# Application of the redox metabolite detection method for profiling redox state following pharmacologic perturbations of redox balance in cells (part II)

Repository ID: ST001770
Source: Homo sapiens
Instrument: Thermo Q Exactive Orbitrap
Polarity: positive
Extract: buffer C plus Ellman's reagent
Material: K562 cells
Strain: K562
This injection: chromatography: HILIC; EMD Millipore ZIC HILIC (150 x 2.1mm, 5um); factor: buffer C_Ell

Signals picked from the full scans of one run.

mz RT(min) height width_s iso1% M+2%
193.143 7.57 6.6e4 11 - -
214.126 7.57 5.4e4 9 - -
224.058 7.60 3.7e5 17 - -
235.128 7.60 1.3e5 15 - -
153.040 7.60 1.1e5 13 - -
177.113 7.60 9.1e4 46 - -
146.092 7.60 8.4e4 9 - -
156.987 7.60 7.8e4 11 - -
211.169 7.60 7.6e4 9 - -
276.143 7.64 3.5e5 11 - -
417.208 7.64 2.0e5 13 - -
128.953 7.64 1.3e5 17 - -
464.373 7.64 1.0e5 39 - -
150.058 7.64 9.5e4 17 - -
186.076 7.64 9.2e4 22 - -
450.022 7.64 8.0e4 28 - -
560.469 7.64 7.9e4 15 - -
230.113 7.64 7.5e4 20 - -
168.147 7.64 6.0e4 11 - -
162.105 7.68 8.3e5 11 - -
163.109 7.68 4.0e5 13 - -
233.063 7.68 3.7e5 17 - -
162.103 7.68 3.6e5 15 - -
162.166 7.68 2.2e5 13 - -
237.196 7.68 1.6e5 65 - -
162.101 7.68 1.5e5 11 - -
162.124 7.68 1.3e5 13 - -
285.081 7.68 1.3e5 20 - -
162.099 7.68 1.2e5 13 - -
372.065 7.68 9.9e4 15 - -
172.152 7.68 9.9e4 54 - -
172.169 7.68 7.6e4 48 - -
120.081 7.68 7.1e4 20 - -
162.057 7.71 1.9e5 15 - -
371.112 7.71 1.3e5 17 - -
225.098 7.71 1.2e5 17 - -
102.091 7.71 9.9e4 20 - -
307.064 7.75 1.3e5 20 - -
134.081 7.75 1.0e5 17 - -
236.013 7.79 4.2e5 30 - -
832.113 7.79 2.7e5 17 36 -
392.192 7.79 1.8e5 13 - -
407.110 7.79 1.3e5 13 - -
532.084 7.79 1.2e5 11 - -
147.162 7.79 1.2e5 50 - -
251.074 7.79 1.1e5 13 - -
210.196 7.79 1.1e5 30 - -
421.334 7.79 1.1e5 65 - -
596.216 7.79 1.1e5 13 - -
406.070 7.79 1.0e5 9 - -
227.175 7.79 8.6e4 33 - -
438.378 7.79 7.2e4 15 - -
160.097 7.79 7.1e4 24 - -
400.243 7.79 7.0e4 11 - -
374.062 7.79 7.0e4 30 - -
153.091 7.79 5.5e4 9 - -
213.063 7.82 5.1e5 13 - -
405.569 7.82 5.0e5 11 - -
261.120 7.82 2.9e5 22 - -
230.186 7.82 2.9e5 20 - -
413.083 7.82 2.0e5 15 - -
854.093 7.82 1.4e5 17 - -
199.169 7.82 1.3e5 78 - -
163.060 7.82 1.3e5 17 - -
293.062 7.82 1.1e5 9 - -
226.025 7.82 1.1e5 17 - -
222.097 7.82 9.8e4 39 - -
215.223 7.82 9.7e4 48 - -
624.170 7.82 9.5e4 13 - -
230.006 7.82 9.5e4 48 - -
398.239 7.82 9.0e4 11 - -
399.080 7.82 8.9e4 11 - -
212.084 7.82 8.9e4 24 - -
183.160 7.82 8.0e4 28 - -
175.099 7.82 7.8e4 9 - -
186.160 7.82 7.6e4 22 - -
620.435 7.82 7.0e4 24 - -
488.177 7.82 6.7e4 9 - -
160.042 7.82 6.7e4 13 - -
220.133 7.82 6.3e4 26 - -
451.302 7.82 6.1e4 17 - -
129.102 7.82 6.0e4 9 - -
440.267 7.82 5.8e4 13 - -
277.088 7.86 1.0e6 13 9 -
213.123 7.86 9.1e5 17 11 -
156.102 7.86 8.8e5 15 - -
145.049 7.86 6.1e5 17 - -
391.101 7.86 4.6e5 15 15 -
127.039 7.86 3.6e5 17 - -
129.066 7.86 1.8e5 15 - -
112.075 7.86 1.7e5 13 - -
221.112 7.86 1.7e5 11 - -
220.070 7.86 1.5e5 13 - -
316.187 7.86 1.3e5 20 - -
274.186 7.86 1.3e5 17 - -
203.042 7.86 1.2e5 11 - -
158.081 7.86 1.1e5 33 - -
407.075 7.86 9.9e4 11 - -
203.139 7.86 9.8e4 13 - -
215.035 7.86 9.8e4 17 - -
192.086 7.86 9.5e4 9 - -
176.104 7.86 8.3e4 9 - -
158.096 7.86 7.8e4 30 - -
151.111 7.86 7.5e4 9 - -
209.153 7.86 6.1e4 15 - -
353.120 7.86 5.7e4 20 - -
249.107 7.89 5.8e5 11 - -
219.026 7.89 4.6e5 17 - -
198.097 7.89 4.6e5 20 - -
85.028 7.89 3.3e5 17 - -
89.034 7.89 1.8e5 22 - -
386.145 7.89 1.7e5 13 - -
390.104 7.89 1.2e5 13 - -
414.139 7.89 1.1e5 15 - -
281.029 7.89 1.1e5 15 - -
328.105 7.89 9.9e4 11 - -
401.113 7.89 9.3e4 20 - -
256.081 7.89 8.8e4 15 - -
414.176 7.89 8.5e4 15 - -
389.213 7.89 8.0e4 9 - -
156.987 7.89 7.5e4 11 - -
591.106 7.89 7.4e4 9 - -
189.123 7.89 6.7e4 13 - -
213.094 7.89 6.3e4 11 - -
147.022 7.93 6.5e5 24 - -
241.129 7.93 4.8e5 13 - -
143.081 7.93 1.3e5 15 - -
105.074 7.93 1.1e5 13 - -
181.090 7.93 8.1e4 17 - -
149.100 7.93 6.9e4 15 - -
84.081 7.93 6.8e4 15 - -
212.104 7.93 6.4e4 11 - -
786.597 7.93 6.1e4 13 - -
216.066 7.93 5.9e4 15 - -
149.026 7.97 8.0e5 15 - -
244.129 7.97 7.2e5 15 9 -
376.026 7.97 5.4e5 37 - -
314.084 7.97 5.1e5 17 15 -
274.091 7.97 4.9e5 15 - -
130.086 7.97 2.1e5 20 - -
406.131 7.97 2.1e5 30 - -
405.188 7.97 1.9e5 20 - -
210.017 7.97 1.6e5 11 - -
471.292 7.97 9.7e4 13 - -
355.233 7.97 8.4e4 11 - -
146.159 7.97 8.3e4 37 - -
399.144 7.97 7.9e4 20 - -
307.025 7.97 7.2e4 13 - -
399.249 7.97 7.0e4 17 - -
146.171 7.97 6.5e4 11 - -
212.086 7.97 6.4e4 24 - -
400.080 7.97 6.3e4 9 - -
74.024 7.97 5.9e4 13 - -
204.009 8.00 2.8e5 11 - -
172.067 8.00 9.3e4 13 - -
246.108 8.00 8.3e4 15 - -
532.384 8.00 8.1e4 24 - -
248.016 8.00 7.9e4 13 - -
287.134 8.00 6.5e4 9 - -
157.133 8.00 5.5e4 17 - -
378.021 8.00 5.1e4 13 - -
333.030 8.00 4.9e4 9 - -
236.149 8.04 2.9e5 20 - -
224.112 8.04 2.2e5 17 - -
181.008 8.04 1.3e5 15 - -
288.166 8.04 1.2e5 13 - -
251.185 8.04 7.7e4 15 - -
337.160 8.04 7.4e4 13 - -
247.128 8.08 6.2e5 17 16 -
225.048 8.08 1.1e5 13 - -
226.082 8.08 1.0e5 28 - -
243.108 8.08 8.5e4 17 - -
269.110 8.08 6.6e4 9 - -
263.052 8.08 6.5e4 9 - -
150.026 8.08 5.3e4 15 - -
151.112 8.08 5.2e4 9 - -
231.145 8.11 3.1e5 15 - -
209.003 8.11 2.7e5 11 - -
207.086 8.11 2.4e5 13 - -
377.029 8.11 1.2e5 30 - -
242.123 8.11 1.2e5 11 - -
270.154 8.11 1.1e5 13 - -
306.129 8.11 1.0e5 11 - -
100.075 8.11 9.3e4 22 - -
283.139 8.11 8.0e4 11 - -
530.997 8.15 4.4e5 9 - -
279.118 8.15 3.0e5 17 - -
276.144 8.15 1.7e5 11 - -
117.066 8.15 1.6e5 13 - -
407.020 8.15 1.1e5 13 - -
213.015 8.15 9.3e4 9 - -
203.183 8.15 9.1e4 35 - -
120.055 8.15 7.4e4 26 - -
447.346 8.15 4.9e4 11 - -
419.224 8.15 4.7e4 11 - -
204.086 8.18 6.1e5 13 - -
361.207 8.18 3.1e5 13 - -
319.022 8.18 2.7e5 9 - -
398.008 8.18 2.4e5 39 - -
150.076 8.18 1.3e5 15 - -
